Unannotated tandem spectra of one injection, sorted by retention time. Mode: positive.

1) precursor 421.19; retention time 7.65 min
strong (>30%): 421.1844
medium (5-30%): 93.0701 105.0701 107.0858 119.0856 121.1014 123.0807 131.0860 135.0805 145.1014 149.0964 159.0809 161.0963 171.1163 187.1121 201.0912 211.1121 213.1279 241.1223 255.1371 269.1171 269.1536 283.1334 297.1489 311.1273 315.1591 325.1437 329.1381 329.1757 343.1551 361.1656 375.1803 385.1595 389.1597 389.2801 403.1703

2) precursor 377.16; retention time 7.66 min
strong (>30%): 377.1577
medium (5-30%): 107.0859 109.0649 119.0859 121.1012 133.1012 159.1176 171.1168 183.1171 197.1326 201.0910 211.1127 215.1084 225.1279 229.1236 239.1431 243.1016 243.1380 253.1240 257.1543 271.1363 271.1679 281.1533 285.1487 299.1280 299.1641 313.1791 317.1395 327.1593 331.1573 331.1861 341.1751 345.1326 345.1704 359.1487 359.1863

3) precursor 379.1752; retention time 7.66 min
strong (>30%): 379.1739
medium (5-30%): 95.0495 107.0855 119.0861 121.1011 123.0807 131.0857 145.1018 157.1015 159.1170 171.1171 185.1331 187.1126 199.1119 213.1280 227.1077 227.1427 241.1237 255.1384 259.1328 269.1190 269.1517 273.1490 283.1327 287.1282 287.1642 301.1436 315.1588 319.1541 329.1438 329.1749 333.1698 343.1545 347.1499 361.1623 361.2021

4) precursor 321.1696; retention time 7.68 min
strong (>30%): 303.1591 321.1688
medium (5-30%): 93.0701 107.0856 119.0858 123.0807 133.1015 135.0809 145.1014 147.1172 157.1017 159.0811 159.1173 161.0967 171.1173 173.0962 173.1329 183.1169 187.1125 201.0910 201.1280 215.1077 215.1434 229.0862 229.1225 243.1015 243.1384 257.1537 261.1101 261.1490 275.1280 275.1644 285.1488 289.1134 289.1426 303.1951

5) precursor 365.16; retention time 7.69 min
strong (>30%): 365.1574
medium (5-30%): 105.0703 107.0856 109.0646 119.0857 121.1013 133.1010 145.1015 157.1019 171.1170 173.0966 185.1328 187.1126 199.1120 203.1068 213.1282 217.1228 227.1077 241.1232 245.1165 259.1326 259.1688 269.1537 273.1500 273.1831 287.1277 287.1635 301.1425 301.1792 305.1378 315.1585 319.1538 319.1902 329.1743 333.1333 347.1858

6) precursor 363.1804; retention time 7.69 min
strong (>30%): 299.1640 345.1705 363.1800
medium (5-30%): 81.0701 93.0700 105.0702 107.0860 119.0858 123.0805 133.1015 143.0860 145.1009 157.1015 161.0965 169.1013 171.1171 183.1171 197.1324 199.1122 211.1127 225.1282 229.1234 239.1429 243.1386 257.1163 257.1536 267.1380 271.1335 271.1666 281.1542 285.1486 303.1595 313.1436 317.1747 327.1584 331.1555

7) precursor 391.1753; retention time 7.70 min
strong (>30%): 149.0236 391.1741
medium (5-30%): 93.0700 95.0492 107.0853 119.0858 121.1015 145.1010 157.1017 159.1167 167.0343 171.1167 173.0961 197.1321 211.1131 225.1280 227.1437 229.1227 239.1434 243.1382 253.1231 267.1379 271.1325 281.1542 295.1325 299.1277 299.1635 313.1429 313.1799 331.1546 345.1705 355.1534 355.1941 359.1491 373.1630 373.2057

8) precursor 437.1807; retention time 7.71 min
strong (>30%): 437.1772
medium (5-30%): 93.0698 95.0854 105.0698 107.0854 109.0649 119.0853 123.0803 125.0596 135.0799 144.9877 145.1012 147.0802 161.0957 169.1005 171.1170 173.0958 185.0958 187.1112 199.1112 201.1272 203.1061 211.1116 229.1214 243.1372 253.1218 255.1366 299.1266 313.1782 327.1209 327.1599 341.1746 359.1476 359.1848 373.2021 405.1474

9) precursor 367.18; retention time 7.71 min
strong (>30%): 95.0856 107.0857 109.0650 119.0856 121.1013 123.0808 133.1013 145.1018 147.0809 157.1014 159.0809 159.1167 171.1172 173.0957 173.1328 177.0911 187.1120 201.0916 201.1281 211.1124 215.1072 229.1227 243.1385 247.1318 257.1173 261.1485 271.1334 275.1283 289.1436 303.1587 307.1537 317.1386 331.1534 331.1902 335.1483 349.1648

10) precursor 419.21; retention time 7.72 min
strong (>30%): 419.2091
medium (5-30%): 81.0703 95.0492 107.0859 119.0858 121.0647 121.1014 131.0858 133.1014 145.1014 149.0965 157.1014 159.1173 171.1171 173.0966 175.0755 187.1121 209.1333 211.1122 213.1279 239.1436 241.1233 267.1377 281.1538 295.1698 299.1640 323.1645 327.1597 341.1758 355.1919 359.1873 375.1788 383.1887 387.1442 401.1572 401.1990

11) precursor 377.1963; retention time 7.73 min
strong (>30%): 359.1863 377.1968
medium (5-30%): 81.0702 107.0854 119.0855 123.0807 145.1015 157.1013 171.1169 173.0966 183.1174 197.1320 211.1127 225.1277 229.1228 239.1076 239.1432 243.1381 253.1590 257.1531 271.1338 271.1654 281.1540 285.1486 299.1289 299.1644 313.1796 317.1380 317.1755 327.1601 331.1540 331.1910 341.1755 345.1346 345.1677 359.1487

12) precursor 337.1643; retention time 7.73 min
strong (>30%): 151.0756 235.1331 259.1330 337.1628
medium (5-30%): 97.0286 107.0857 109.0648 119.0857 123.0805 133.1014 145.1021 157.1013 161.0965 171.1169 173.1324 175.1117 189.0912 189.1279 199.1119 203.1066 207.1381 213.1272 217.1226 231.1028 231.1382 241.1225 245.1163 273.1485 277.1437 287.1278 291.1590 301.1800 305.1380 305.1751 319.1537 319.1905

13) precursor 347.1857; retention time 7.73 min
strong (>30%): 329.1750 347.1854
medium (5-30%): 95.0857 105.0701 107.0857 109.0650 119.0857 133.1014 135.0805 145.1014 157.1016 161.0961 171.1174 173.0966 183.1173 185.1325 199.1124 209.1330 213.1279 223.1480 227.1079 227.1431 241.1217 241.1589 255.1385 255.1739 269.1538 273.1490 283.1692 287.1282 287.1644 301.1432 301.1799 311.1645 315.1590 329.1381

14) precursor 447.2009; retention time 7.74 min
strong (>30%): 81.0701 93.0701 95.0495 105.0700 107.0857 119.0857 121.1012 123.0805 131.0859 133.1018 143.0856 145.1016 149.0965 157.1015 159.1171 161.0963 171.1177 173.0960 175.1120 181.1011 187.1121 189.0908 191.1065 199.1121 209.1335 221.1338 229.1224 241.1228 267.1382 309.1484 309.1826 323.1645 327.1595 415.1767 429.1894 429.2348

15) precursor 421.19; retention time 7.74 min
strong (>30%): 421.1844
medium (5-30%): 95.0493 107.0857 109.0649 121.1013 123.0808 131.0857 133.1015 135.0806 145.1015 149.0967 159.1175 173.0962 191.1071 197.1325 199.1122 211.1124 243.1378 251.1069 255.1387 269.1175 283.1335 297.1479 311.1279 315.1575 325.1440 325.1804 329.1395 343.1532 343.1916 357.2060 375.1811 385.1632 389.1565 403.1742 403.2126

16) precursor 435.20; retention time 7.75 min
strong (>30%): 81.0701 95.0493 105.0703 107.0858 109.0651 119.0858 121.1014 133.1018 145.1017 157.1015 161.0965 171.1170 173.0963 209.1333 215.1074 223.1123 241.1227 255.1379 269.1178 297.1475 311.1640 315.1596 329.1748 339.1604 357.1703 371.1861 375.1821 385.1630 403.1364 403.1774 417.1894
medium (5-30%): 93.0702 121.0649 187.1122 199.1122 237.1276

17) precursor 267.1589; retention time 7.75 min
strong (>30%): 193.1226 207.1383 217.1229 235.1331 267.1593
medium (5-30%): 83.0494 93.0700 95.0855 97.0649 105.0701 107.0859 109.0648 111.0807 119.0857 121.1012 123.0807 129.0912 133.1014 137.0961 139.0754 147.0804 147.1171 149.0963 151.0757 151.1120 161.0962 161.1329 165.0911 171.1164 175.0753 175.1121 189.0911 189.1277 207.1023 221.1535 249.1481

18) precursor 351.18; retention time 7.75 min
strong (>30%): 171.1173 199.1117 203.1065 227.1432 231.1383 245.1539 255.1385 259.1321 273.1489 287.1638 291.1588 305.1745 315.1588 319.1545 333.1698 351.1801
medium (5-30%): 107.0857 119.0862 133.1010 145.1013 147.1172 157.1010 159.1171 173.0967 185.1334 189.0918 213.0918 213.1275 217.1228 231.1023 241.1230 245.1176 259.1701 273.1126 301.1428 333.2060

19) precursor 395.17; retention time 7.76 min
strong (>30%): 395.1674
medium (5-30%): 107.0856 109.0648 119.0859 121.1011 147.0806 157.1014 171.1171 173.0964 187.1116 190.1596 191.1629 201.0906 211.1117 215.1075 225.1278 229.1225 239.1075 243.1016 243.1389 257.1171 257.1534 271.1325 285.1118 285.1483 299.1270 299.1631 303.1225 317.1381 317.1749 335.1480 345.1694 359.1474 363.1414 377.1574 377.1980

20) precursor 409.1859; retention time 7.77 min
strong (>30%): 409.1908
medium (5-30%): 93.0699 105.0700 107.0858 109.0648 109.1013 119.0857 123.0807 133.1013 145.1011 157.1014 159.1171 169.1013 171.1169 173.0961 183.1169 187.1116 201.0914 201.1277 211.1121 215.1080 225.1279 229.1222 243.1014 253.1232 271.1324 285.1124 285.1483 299.1267 303.1583 313.1428 317.1384 331.1535 345.1700 377.1606 391.1735

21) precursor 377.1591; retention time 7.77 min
strong (>30%): 377.1578
medium (5-30%): 107.0858 119.0859 121.1017 133.1016 171.1172 173.0965 187.1120 197.1328 211.1122 211.1486 225.1283 229.1227 239.1067 239.1438 243.1380 253.1229 257.1184 257.1540 271.1336 271.1644 281.1538 285.1128 285.1487 299.1279 299.1644 313.1793 317.1381 317.1751 327.1592 331.1534 331.1912 341.1757 345.1331 345.1716 359.1859

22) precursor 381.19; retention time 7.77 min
strong (>30%): 95.0858 107.0856 109.0647 119.0855 123.0806 133.1011 135.0811 145.1016 149.0966 157.1015 171.1170 173.0964 187.1117 197.1327 201.0909 215.1070 215.1434 225.1281 229.1222 243.1011 243.1389 257.1172 257.1538 271.1324 285.1485 289.1442 303.1231 303.1588 317.1751 321.1703 331.1545 345.1701 349.1291 349.1600 363.1801 381.1906

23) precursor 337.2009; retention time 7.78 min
strong (>30%): 151.0756 235.1331 337.2010
medium (5-30%): 97.0286 107.0854 119.0856 121.1011 123.0804 133.1015 147.1171 157.1013 159.1169 161.0959 171.1173 175.1121 185.1325 189.0911 189.1273 199.1119 203.1071 207.1383 213.1280 217.1230 231.1383 245.1167 245.1539 259.1330 273.1490 273.1846 277.1432 291.1591 301.1433 305.1383 305.1749 319.1538 319.1906

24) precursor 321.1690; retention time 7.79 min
strong (>30%): 321.1681
medium (5-30%): 83.0494 93.0701 107.0855 119.0858 121.1010 133.1013 145.1014 157.1017 159.0806 159.1172 171.1169 173.0963 173.1326 175.1118 183.1169 187.1126 197.1330 201.0912 201.1277 215.1078 215.1434 229.1224 229.1586 243.1017 243.1384 257.1543 261.1122 261.1486 275.1642 285.1486 285.1845 289.1059 289.1423 303.1586 303.1953

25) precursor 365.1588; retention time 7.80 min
strong (>30%): 365.1574
medium (5-30%): 93.0702 107.0857 119.0856 133.1010 135.0806 145.1016 157.1007 159.1169 171.1173 173.1326 185.0961 199.1124 203.1073 213.1273 217.1227 227.1073 227.1427 241.1229 245.1178 255.1373 259.1324 269.1523 273.1121 283.1691 287.1278 287.1640 301.1800 305.1384 305.1744 315.1583 319.1907 329.1749 333.1323 347.1487 347.1858

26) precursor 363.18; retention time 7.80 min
strong (>30%): 299.1643 345.1701 363.1796
medium (5-30%): 83.0493 107.0857 109.1015 119.0856 133.1015 145.1018 149.0968 157.1016 159.1169 161.0963 171.1167 173.0958 173.1329 183.1172 187.1122 197.1328 199.1123 203.1060 225.1274 229.1225 239.1437 243.1373 257.1538 267.1381 271.1334 271.1684 285.1486 303.1591 313.1434 317.1750 327.1594 331.1538 345.2078

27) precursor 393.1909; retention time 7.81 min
strong (>30%): 375.1814 393.1909
medium (5-30%): 107.0857 109.1016 119.0858 121.1014 135.0805 145.1013 147.0807 157.1016 159.1165 161.0962 171.1174 183.1169 185.0965 187.1117 211.1120 213.1280 217.1221 227.1074 241.1231 255.1377 269.1532 273.1488 283.1327 287.1277 287.1641 297.1484 301.1436 315.1591 329.1745 333.1715 343.1552 347.1869 357.1704 361.1645

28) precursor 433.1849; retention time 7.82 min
strong (>30%): 433.1876
medium (5-30%): 81.0701 93.0700 95.0491 105.0699 107.0858 109.0649 109.1015 119.0857 121.1015 125.0961 133.1012 135.0806 145.1012 147.0805 147.1169 159.0811 161.0964 163.0756 165.0910 173.0965 185.0967 195.1160 211.1122 215.1074 267.1380 281.1529 309.1477 313.1424 341.1750 355.1544 389.1949 397.2018 401.1580 415.1728 415.2159

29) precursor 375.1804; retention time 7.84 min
strong (>30%): 375.1796
medium (5-30%): 105.0700 107.0857 109.0651 119.0855 121.0648 133.1012 145.1014 157.1015 169.1017 171.1172 173.0965 175.1121 183.1171 187.1124 195.1171 197.1327 209.1325 213.1278 227.1073 237.1280 241.1229 255.1376 269.1540 279.1374 283.1331 283.1695 297.1479 311.1643 315.1590 329.1747 339.1578 339.1970 343.1549 357.1696 357.2080

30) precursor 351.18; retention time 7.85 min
strong (>30%): 273.1488 287.1644 333.1699 351.1796
medium (5-30%): 107.0856 119.0859 133.1012 145.1013 157.1017 159.1169 171.1172 185.0957 185.1330 187.1111 199.1117 203.1077 213.1281 217.1227 227.1441 231.1024 231.1384 235.1332 241.1228 245.1177 245.1544 255.1383 259.1331 259.1693 269.1537 273.1128 289.1783 291.1594 301.1439 305.1748 315.1585 319.1540

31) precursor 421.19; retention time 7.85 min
strong (>30%): 421.1870
medium (5-30%): 93.0704 95.0495 95.0862 107.0860 109.0654 119.0859 121.1016 135.0809 149.0970 157.1011 159.0811 159.1177 171.1179 173.0969 175.1125 183.1178 199.1132 215.1079 227.1082 241.1244 255.1387 269.1551 283.1348 283.1706 297.1499 325.1824 329.1404 343.1566 343.1933 371.1872 385.2045 389.1600 389.2001 403.1767 403.2229

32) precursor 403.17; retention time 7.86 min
strong (>30%): 403.1732
medium (5-30%): 81.0701 83.0493 95.0492 95.0857 105.0702 107.0854 109.0650 119.0854 123.0804 131.0854 133.1012 135.0805 157.1018 159.1171 161.0968 169.1019 171.1170 173.0961 175.1119 183.1171 185.1326 195.1175 197.1326 201.0910 229.1224 265.1219 325.1418 325.1797 339.1589 343.1548 343.1919 357.1695 367.1908 371.1497 385.2025

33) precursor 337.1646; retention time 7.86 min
strong (>30%): 151.0756 235.1331 337.1628
medium (5-30%): 97.0285 119.0854 121.1013 123.0806 133.1013 145.1015 161.0964 171.1168 175.1123 185.0965 185.1333 189.1279 199.1122 203.1067 207.1381 213.1272 217.0867 217.1227 231.1018 231.1381 241.1230 245.1168 259.1337 273.1488 277.1434 287.1276 291.1597 301.1429 301.1800 305.1377 305.1752 319.1542 319.1909

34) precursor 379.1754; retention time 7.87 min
strong (>30%): 379.1739
medium (5-30%): 107.0855 109.0648 119.0859 145.1016 147.0806 157.1016 171.1175 173.0967 185.0965 187.1113 189.1278 199.1122 213.1272 217.1236 227.1079 231.1381 241.1225 245.1169 255.1380 259.1326 269.1170 273.1493 283.1328 287.1282 301.1432 301.1792 315.1588 319.1537 329.1383 329.1752 343.1537 343.1915 347.1489 361.1649 361.2043

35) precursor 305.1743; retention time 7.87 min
strong (>30%): 259.1695 287.1641 305.1736
medium (5-30%): 95.0856 107.0854 109.0647 119.0856 121.1013 131.0854 143.0855 145.1012 157.1013 159.1171 171.1170 173.1330 185.0961 185.1327 189.0909 199.1123 199.1484 201.1283 203.1068 213.1276 217.1229 227.1071 227.1427 231.1011 231.1382 241.1600 245.1171 245.1540 259.1316 269.1538 273.1147 273.1446 287.1995

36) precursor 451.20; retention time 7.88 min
strong (>30%): 451.2006
medium (5-30%): 81.0703 93.0698 95.0493 95.0857 105.0701 107.0858 109.1016 119.0857 121.1012 123.0810 133.1012 143.0860 145.1018 147.0807 151.0755 157.1018 159.1171 173.0966 177.0917 183.1179 187.1111 189.0914 213.1278 227.1443 229.1230 239.1440 267.1387 295.1323 331.1544 355.1910 359.1498 373.1635 415.2137 419.1690 447.3479

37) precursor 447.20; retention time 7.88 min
strong (>30%): 81.0703 83.0494 93.0700 95.0857 105.0701 107.0857 109.0649 109.1013 119.0860 121.0652 121.1012 123.0806 131.0860 133.1015 135.0805 143.0864 145.1014 157.1017 159.0807 159.1169 161.0962 173.0963 173.1322 177.0911 189.0907 197.1332 215.1073 295.1689 309.1480 323.1652 351.1963 369.1703 383.1852 397.1636 415.1743 429.1834

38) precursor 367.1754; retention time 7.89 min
strong (>30%): 367.1744
medium (5-30%): 105.0702 107.0857 109.0650 119.0855 121.0648 121.1017 133.1012 147.0807 157.1016 159.1171 171.1171 173.0965 173.1332 187.1111 191.1070 201.1272 215.1076 229.1222 243.1387 247.1332 257.1158 261.1479 271.1337 271.1696 275.1274 289.1438 303.1595 303.1955 307.1546 317.1391 321.1710 331.1905 335.1487 349.1641 349.1981

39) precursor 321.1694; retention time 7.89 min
strong (>30%): 321.1680
medium (5-30%): 173.0965 177.0898 201.1275 215.1434 243.1380 257.1537 261.1492 275.1644 303.1588
weak (<5%): 81.0700 95.0857 105.0702 107.0856 109.0651 119.0858 133.1012 145.1015 157.1012 159.0799 159.1174 161.0963 171.1173 173.1329 183.1163 187.1122 197.1327 201.0909 215.1069 229.1225 243.1022 247.0964 261.1126 285.1482 289.1084 303.1951

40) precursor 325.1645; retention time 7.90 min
strong (>30%): 205.1227 215.1071 233.1176 265.1435 293.1378 325.1653
medium (5-30%): 83.0494 97.0649 105.0703 107.0857 109.0652 119.0855 121.0651 125.0595 133.1012 137.0598 145.1012 155.0707 159.0805 159.1171 169.1012 173.0964 177.0910 177.1272 187.1120 191.1065 197.0810 219.1377 229.1226 247.1328 251.1275 261.1123 266.1546 275.1279 307.1538 311.1494

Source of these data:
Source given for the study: environmental samples
Instrument: Q Exactive
This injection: material: seawater dissolved organic matter; method: C18 reverse phase, positive ESI, Q Exactive; extract: PPL solid-phase extraction, methanol elution; latitude and longitude as deposited: 34.85 N, 121.49 W
Data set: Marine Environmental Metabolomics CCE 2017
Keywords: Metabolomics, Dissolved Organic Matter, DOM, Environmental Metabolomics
